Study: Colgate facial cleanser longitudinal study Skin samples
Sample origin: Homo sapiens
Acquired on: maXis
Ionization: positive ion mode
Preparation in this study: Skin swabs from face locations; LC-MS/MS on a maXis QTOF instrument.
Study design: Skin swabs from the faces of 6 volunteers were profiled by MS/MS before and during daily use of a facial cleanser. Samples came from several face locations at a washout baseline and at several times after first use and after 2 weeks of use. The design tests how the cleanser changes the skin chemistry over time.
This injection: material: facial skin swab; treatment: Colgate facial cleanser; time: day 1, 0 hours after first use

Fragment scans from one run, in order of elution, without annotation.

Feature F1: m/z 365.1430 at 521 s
121.104 [45]
189.184 [81]
193.098 [76]
195.146 [47]
209.082 [79]
228.130 [51]
234.170 [55]
237.250 [58]
241.212 [47]
243.119 [66]
265.252 [96]
277.233 [71]
307.179 [53]
348.345 [73]
349.293 [44]
363.156 [54]
363.196 [100]
363.265 [72]

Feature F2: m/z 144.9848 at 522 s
98.077 [6]
121.954 [100]
121.984 [89]
131.979 [36]

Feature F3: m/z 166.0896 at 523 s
124.092 [62]
125.051 [61]
125.099 [100]

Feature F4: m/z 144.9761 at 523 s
103.952 [25]
121.940 [35]
121.960 [100]
131.964 [33]

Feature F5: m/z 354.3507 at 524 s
84.077 [71]
113.054 [94]
183.053 [83]
193.115 [46]
198.165 [79]
200.184 [52]
275.172 [60]
284.283 [100]
293.265 [60]
295.233 [61]
301.228 [43]
313.298 [82]
332.272 [77]
335.247 [46]
335.277 [50]
335.322 [48]
337.310 [75]
338.338 [68]

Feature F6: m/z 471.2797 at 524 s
93.068 [84]
127.067 [100]
176.092 [70]
195.070 [56]
195.113 [56]
201.117 [53]
249.097 [80]
270.257 [45]
271.223 [44]
312.281 [85]
319.175 [53]
349.225 [14]
413.324 [31]
430.961 [54]
451.369 [56]
452.407 [56]
469.331 [90]
469.394 [55]

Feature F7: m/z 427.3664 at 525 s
93.066 [50]
95.088 [33]
123.110 [30]
149.123 [55]
165.113 [25]
177.079 [25]
189.146 [29]
193.184 [24]
226.212 [42]
231.204 [100]
244.219 [51]
324.321 [28]
352.345 [31]
382.278 [27]
407.351 [39]
425.349 [34]
425.380 [35]
427.369 [54]

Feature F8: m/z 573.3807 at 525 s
128.146 [5]
161.068 [5]
171.115 [6]
226.205 [4]
237.201 [4]
281.248 [4]
300.148 [4]
301.198 [7]
303.210 [5]
309.260 [5]
313.186 [5]
313.250 [4]
317.152 [100]
318.158 [13]
319.169 [8]
571.352 [7]
571.434 [6]
573.378 [80]

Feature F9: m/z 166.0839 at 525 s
95.077 [4]
96.056 [26]
123.045 [28]
124.075 [16]
166.086 [100]

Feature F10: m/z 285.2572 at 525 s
95.075 [40]
97.068 [35]
111.070 [35]
186.076 [26]
201.135 [25]
235.183 [34]
235.860 [17]
241.188 [22]
248.121 [19]
257.211 [76]
257.251 [100]
258.229 [20]
258.257 [16]
258.281 [8]
268.279 [32]
283.267 [25]

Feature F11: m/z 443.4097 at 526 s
95.078 [100]
105.070 [36]
123.102 [75]
135.130 [35]
173.113 [81]
179.110 [26]
203.183 [29]
251.068 [27]
255.149 [26]
259.224 [32]
261.086 [25]
272.195 [25]
285.231 [27]
315.141 [32]
326.184 [28]
425.326 [81]
426.421 [25]
441.266 [64]

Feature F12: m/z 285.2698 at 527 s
83.089 [11]
110.054 [8]
160.154 [8]
167.116 [8]
167.150 [8]
187.163 [9]
219.218 [9]
223.120 [9]
239.232 [8]
257.182 [27]
257.221 [59]
257.258 [100]
258.170 [8]
275.253 [16]
275.277 [11]
276.232 [8]
276.257 [10]
285.270 [97]
